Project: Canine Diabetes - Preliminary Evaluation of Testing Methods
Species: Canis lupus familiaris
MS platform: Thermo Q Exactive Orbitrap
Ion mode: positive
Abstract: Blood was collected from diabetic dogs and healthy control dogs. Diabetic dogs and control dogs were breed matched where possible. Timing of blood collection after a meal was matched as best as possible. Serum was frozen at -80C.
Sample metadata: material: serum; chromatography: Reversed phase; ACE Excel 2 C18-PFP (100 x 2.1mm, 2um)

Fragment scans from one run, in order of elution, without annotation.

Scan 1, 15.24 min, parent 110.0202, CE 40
Strong [> 30 %]	97.010	88.004	87.004
Medium [5–30 %]	96.010	92.046	84.003	74.998	57.901

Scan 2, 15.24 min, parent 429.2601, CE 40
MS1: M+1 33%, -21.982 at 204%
Strong [> 30 %]	429.262
Medium [5–30 %]	165.091	92.075	86.096
Weak [≤ 5 %]	395.092	317.137	200.190	112.001	101.987	51.052

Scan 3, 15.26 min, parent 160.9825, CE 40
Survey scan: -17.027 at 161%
Strong [> 30 %]	120.056

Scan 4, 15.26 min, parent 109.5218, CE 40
Strong [> 30 %]	87.004
Medium [5–30 %]	98.014	96.009	84.003	74.998	71.940	69.045
Weak [≤ 5 %]	86.006	77.999	72.937	65.992

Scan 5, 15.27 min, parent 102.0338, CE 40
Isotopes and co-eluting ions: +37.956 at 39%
Strong [> 30 %]	60.045
Medium [5–30 %]	61.048	61.040	59.061

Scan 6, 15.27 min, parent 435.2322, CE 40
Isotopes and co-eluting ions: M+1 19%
Strong [> 30 %]	93.037	91.058	77.042
Medium [5–30 %]	412.217	411.216	184.073	125.000	105.073	100.058	95.016	94.036	86.096	81.000	79.021	78.041	75.026	73.047	71.073	62.990	61.011	59.031
Weak [≤ 5 %]	69.070

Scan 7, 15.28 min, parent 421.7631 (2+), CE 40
Strong [> 30 %]	506.363	86.097
Medium [5–30 %]	617.263	507.358	344.630	337.167	335.166	203.021	189.005	185.010	184.073	182.419	174.990	163.016	157.016	143.000	140.984	131.001	125.000	102.091	95.086	71.073

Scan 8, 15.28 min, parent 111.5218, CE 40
Strong [> 30 %]	98.007	97.010	89.002	88.004
Medium [5–30 %]	106.015	64.911	55.007
Weak [≤ 5 %]	88.886

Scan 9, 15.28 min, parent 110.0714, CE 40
Strong [> 30 %]	97.010	88.004	87.004
Medium [5–30 %]	110.071	96.009	74.998	71.940

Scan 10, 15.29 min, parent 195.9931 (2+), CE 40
Strong [> 30 %]	155.975	125.964	102.948	68.943
Medium [5–30 %]	304.790	178.991	172.978	167.971	167.071	149.962	143.975	131.951	126.972	120.959	119.951	113.964	101.940	97.874	95.049	85.945	84.938	51.940

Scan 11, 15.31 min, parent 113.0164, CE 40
Strong [> 30 %]	98.007	89.002
Medium [5–30 %]	107.012	99.126	99.006	90.001

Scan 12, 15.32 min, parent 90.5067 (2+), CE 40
Strong [> 30 %]	179.841	149.294	130.621	115.226	92.422	66.402	62.349	52.683	50.017

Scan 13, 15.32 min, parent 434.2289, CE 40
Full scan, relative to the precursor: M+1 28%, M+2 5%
Strong [> 30 %]	93.037	91.058	79.021	77.042
Medium [5–30 %]	434.229	411.213	184.073	125.000	105.073	100.058	95.016	86.097	75.026	73.047	62.990	61.011	59.031
Weak [≤ 5 %]	116.053	114.073	77.005	71.073	55.055

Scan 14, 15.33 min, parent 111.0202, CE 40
Strong [> 30 %]	97.010	88.004
Medium [5–30 %]	106.015	98.007	89.002	87.004

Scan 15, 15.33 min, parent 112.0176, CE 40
Strong [> 30 %]	98.007	97.009	89.002	88.004

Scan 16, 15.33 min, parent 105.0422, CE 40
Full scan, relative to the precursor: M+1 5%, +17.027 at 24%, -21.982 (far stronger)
Strong [> 30 %]	105.045	64.016
Medium [5–30 %]	61.892	58.065

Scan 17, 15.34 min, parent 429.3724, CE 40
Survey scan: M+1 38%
Strong [> 30 %]	165.091	86.097
Medium [5–30 %]	416.652	372.882	368.695	192.873

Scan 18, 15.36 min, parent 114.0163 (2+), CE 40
Strong [> 30 %]	100.006	99.006	91.001	90.001	83.060	71.029
Medium [5–30 %]	158.120	157.298	153.666	137.967	121.966	121.957	119.957	109.899	101.509	101.497	99.507	96.081	80.034	75.449	74.060	72.068

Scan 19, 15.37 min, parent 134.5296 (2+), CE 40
Strong [> 30 %]	100.006	99.006	90.001
Medium [5–30 %]	139.967	137.967	121.957	120.965	119.957	111.514	110.514	109.011	108.011	102.509	101.509	99.507	91.001
Weak [≤ 5 %]	160.984	122.965	113.017	102.010	98.508	61.928

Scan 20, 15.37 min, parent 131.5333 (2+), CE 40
Strong [> 30 %]	97.010	88.004
Medium [5–30 %]	133.974	116.972	115.964	108.517	106.015	100.510	99.512	98.007	89.002
Weak [≤ 5 %]	138.980	135.970	117.959	109.515	107.012	97.512	88.506	87.004	78.999	76.496	57.935

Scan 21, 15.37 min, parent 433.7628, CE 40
Strong [> 30 %]	93.037	91.058	77.042
Medium [5–30 %]	411.215	184.073	124.999	116.053	105.073	100.058	95.016	86.097	79.021	77.005	75.026	73.047	62.990	61.011	59.032
Weak [≤ 5 %]	119.089	114.073	81.000	71.073

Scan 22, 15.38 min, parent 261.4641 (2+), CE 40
Strong [> 30 %]	435.343	402.077	318.402	238.449	233.715	103.768	98.272	85.035	83.032	68.530	64.720	54.258

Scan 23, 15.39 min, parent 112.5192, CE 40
Strong [> 30 %]	98.007	89.002
Medium [5–30 %]	107.013	99.006	90.951	83.061	77.034

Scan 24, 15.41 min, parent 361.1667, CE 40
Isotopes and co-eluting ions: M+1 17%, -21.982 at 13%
Strong [> 30 %]	274.656	137.282	89.983	69.582	54.455	54.022	53.091

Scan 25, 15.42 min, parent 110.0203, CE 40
Strong [> 30 %]	97.009	88.004	87.004
Medium [5–30 %]	106.015	97.961	96.009	84.003	74.998	69.045

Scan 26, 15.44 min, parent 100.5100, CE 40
Strong [> 30 %]	60.045
Medium [5–30 %]	59.061

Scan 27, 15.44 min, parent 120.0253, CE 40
Strong [> 30 %]	60.045
Medium [5–30 %]	94.939	74.880	66.930

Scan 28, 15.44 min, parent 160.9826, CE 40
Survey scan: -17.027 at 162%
Strong [> 30 %]	155.022	143.939	120.055	78.931

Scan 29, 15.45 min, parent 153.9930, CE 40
Strong [> 30 %]	99.006	98.007	89.002
Medium [5–30 %]	135.970	119.957	118.968	117.959	112.018	107.012	101.011	90.001	79.997
Weak [≤ 5 %]	140.975	137.968	113.017	108.012	100.006	71.940

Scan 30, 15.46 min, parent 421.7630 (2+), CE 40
Strong [> 30 %]	506.360	86.096
Medium [5–30 %]	630.070	620.888	574.659	507.361	337.168	335.168	239.058	203.020	189.005	184.074	174.990	169.016	163.016	160.798	157.016	140.984	130.999	125.000	71.073
Weak [≤ 5 %]	81.070

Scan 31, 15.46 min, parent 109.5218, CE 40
Strong [> 30 %]	87.004
Medium [5–30 %]	98.013	96.009	84.003	74.998	71.940	69.045
Weak [≤ 5 %]	86.007	77.999	72.937	68.050

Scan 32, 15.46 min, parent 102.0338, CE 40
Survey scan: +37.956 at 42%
Strong [> 30 %]	60.045
Medium [5–30 %]	61.040	59.061
Weak [≤ 5 %]	61.048

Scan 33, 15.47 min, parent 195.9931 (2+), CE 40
Strong [> 30 %]	155.974	149.961	125.964	92.083	68.943
Medium [5–30 %]	383.240	296.984	178.991	167.972	167.071	165.757	153.960	143.975	131.974	126.973	102.948	95.049	88.619	85.945	84.938	63.007	51.940

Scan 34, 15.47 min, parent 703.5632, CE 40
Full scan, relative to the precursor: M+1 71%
Strong [> 30 %]	703.557	184.073	86.096
Medium [5–30 %]	320.960	267.116	233.238	129.892	116.122

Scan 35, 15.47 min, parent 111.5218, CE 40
Strong [> 30 %]	98.007	97.010	88.004
Medium [5–30 %]	110.008	106.015	89.002	61.891

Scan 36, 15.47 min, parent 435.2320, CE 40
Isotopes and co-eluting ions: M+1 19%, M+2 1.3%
Strong [> 30 %]	93.037	91.058	79.021	77.042
Medium [5–30 %]	412.216	411.216	114.073	105.073	100.058	95.016	86.097	78.041	75.026	73.047	61.011	59.031
Weak [≤ 5 %]	184.073	125.000	116.053	94.036	69.070	62.990

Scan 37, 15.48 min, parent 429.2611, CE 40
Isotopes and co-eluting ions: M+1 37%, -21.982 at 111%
Strong [> 30 %]	429.263	165.091
Medium [5–30 %]	280.201	98.984	86.097	57.070

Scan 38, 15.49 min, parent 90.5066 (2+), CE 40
Strong [> 30 %]	171.704	107.682	84.536	70.067	68.791

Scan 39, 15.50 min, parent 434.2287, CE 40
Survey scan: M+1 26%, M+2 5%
Strong [> 30 %]	93.037	91.058	77.042
Medium [5–30 %]	434.230	411.214	125.000	105.073	100.057	95.016	86.097	79.021	75.026	73.047	62.990	61.011	59.031
Weak [≤ 5 %]	184.073	119.089	116.053	114.073	81.000	55.055

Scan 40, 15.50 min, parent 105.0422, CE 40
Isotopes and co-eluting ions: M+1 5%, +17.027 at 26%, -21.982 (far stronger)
Strong [> 30 %]	105.045	64.016
Medium [5–30 %]	59.004	58.066

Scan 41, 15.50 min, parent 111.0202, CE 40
Strong [> 30 %]	97.010	88.004
Medium [5–30 %]	109.068	106.015	98.007	89.002	87.004	57.935	53.956

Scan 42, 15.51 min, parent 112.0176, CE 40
Strong [> 30 %]	98.007	97.010	88.004
Medium [5–30 %]	102.112	89.002	64.906	62.977	58.998

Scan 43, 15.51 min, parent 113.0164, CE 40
Strong [> 30 %]	98.007	83.061
Medium [5–30 %]	108.012	107.013	100.006	99.006	90.001	89.002	55.928

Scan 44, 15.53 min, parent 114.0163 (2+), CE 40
Strong [> 30 %]	100.006	99.006	91.001	90.001	83.060	71.029
Medium [5–30 %]	190.247	150.706	137.968	124.598	121.966	119.957	105.758	102.333	101.508	91.565	80.034	74.060	73.961	73.076	60.044	54.034

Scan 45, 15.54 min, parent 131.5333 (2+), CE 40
Strong [> 30 %]	97.010	88.004
Medium [5–30 %]	133.975	116.972	115.964	108.517	106.015	100.510	99.512	98.007	89.002
Weak [≤ 5 %]	138.980	135.970	117.959	111.020	109.515	107.012	97.511	88.506	78.999	76.496	57.935

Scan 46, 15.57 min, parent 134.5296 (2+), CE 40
Strong [> 30 %]	101.509	100.006	99.006	91.001	90.001
Medium [5–30 %]	139.967	137.967	121.957	120.965	119.957	111.514	110.514	109.011	108.011	102.508	99.508	98.508
Weak [≤ 5 %]	144.972	142.973	122.965	100.508	94.040

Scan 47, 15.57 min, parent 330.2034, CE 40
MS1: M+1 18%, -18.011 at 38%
Strong [> 30 %]	207.124	124.087	92.057

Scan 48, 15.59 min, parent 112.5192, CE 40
Strong [> 30 %]	98.007	89.002
Medium [5–30 %]	107.012	99.006	86.901

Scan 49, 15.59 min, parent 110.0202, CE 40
Strong [> 30 %]	97.010	88.004	87.004
Medium [5–30 %]	106.015	96.009	72.937

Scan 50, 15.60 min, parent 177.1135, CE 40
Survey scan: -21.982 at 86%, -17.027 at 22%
Strong [> 30 %]	177.113	153.937	148.087	118.086	102.958	94.900	60.085

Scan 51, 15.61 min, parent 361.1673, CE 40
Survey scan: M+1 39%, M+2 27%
Strong [> 30 %]	324.896	284.941	140.985	112.054	109.109

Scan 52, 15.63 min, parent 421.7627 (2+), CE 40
Strong [> 30 %]	506.362	86.096
Medium [5–30 %]	507.363	447.288	337.167	203.022	189.005	184.073	174.990	167.000	163.015	154.999	143.000	140.984	131.000	125.000	102.091	98.984	92.075	71.086	71.073	67.054

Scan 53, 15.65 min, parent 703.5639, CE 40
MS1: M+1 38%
Strong [> 30 %]	703.563	184.073	125.000	92.083
Medium [5–30 %]	640.598	287.818	145.991	86.934	86.097

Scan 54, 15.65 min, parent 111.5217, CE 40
Strong [> 30 %]	98.007	97.010	89.002	88.004
Medium [5–30 %]	106.015	69.963	63.962	57.935

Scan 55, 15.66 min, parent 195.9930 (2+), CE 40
Strong [> 30 %]	155.975	149.961	143.975	125.965	102.948
Medium [5–30 %]	307.339	262.131	178.991	173.312	167.971	132.958	131.975	118.943	112.442	95.049	85.946	84.938	83.930	68.943	67.935	63.884	59.915

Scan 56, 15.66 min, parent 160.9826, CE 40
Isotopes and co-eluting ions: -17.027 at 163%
Strong [> 30 %]	139.035	120.056	106.072	83.931	83.056

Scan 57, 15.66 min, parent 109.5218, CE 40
Strong [> 30 %]	96.009	87.004
Medium [5–30 %]	98.014	84.003	74.998	71.940	69.045
Weak [≤ 5 %]	86.007	77.999	72.937	65.992

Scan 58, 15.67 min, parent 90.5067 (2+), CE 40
Strong [> 30 %]	149.446	92.076	69.201	62.001

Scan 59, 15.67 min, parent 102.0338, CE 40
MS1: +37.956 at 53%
Strong [> 30 %]	60.045
Medium [5–30 %]	61.048	61.040	59.061

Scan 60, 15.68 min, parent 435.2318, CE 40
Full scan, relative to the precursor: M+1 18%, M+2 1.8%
Strong [> 30 %]	93.037	91.058	79.021	77.042
Medium [5–30 %]	412.214	411.214	125.000	105.073	100.057	95.016	86.097	78.041	75.026	73.047	62.990	61.011	59.032
Weak [≤ 5 %]	184.073	119.089	116.053	94.035	69.070

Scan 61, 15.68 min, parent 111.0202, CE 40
Strong [> 30 %]	98.007	97.010	88.004
Medium [5–30 %]	89.002

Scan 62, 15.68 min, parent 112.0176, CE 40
Strong [> 30 %]	98.007	97.010	89.002	88.004
Medium [5–30 %]	106.015	53.974

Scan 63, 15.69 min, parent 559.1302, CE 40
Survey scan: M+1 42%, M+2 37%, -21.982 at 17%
Strong [> 30 %]	559.133
Medium [5–30 %]	508.796	296.788	283.981	271.843	200.812	188.086	52.938
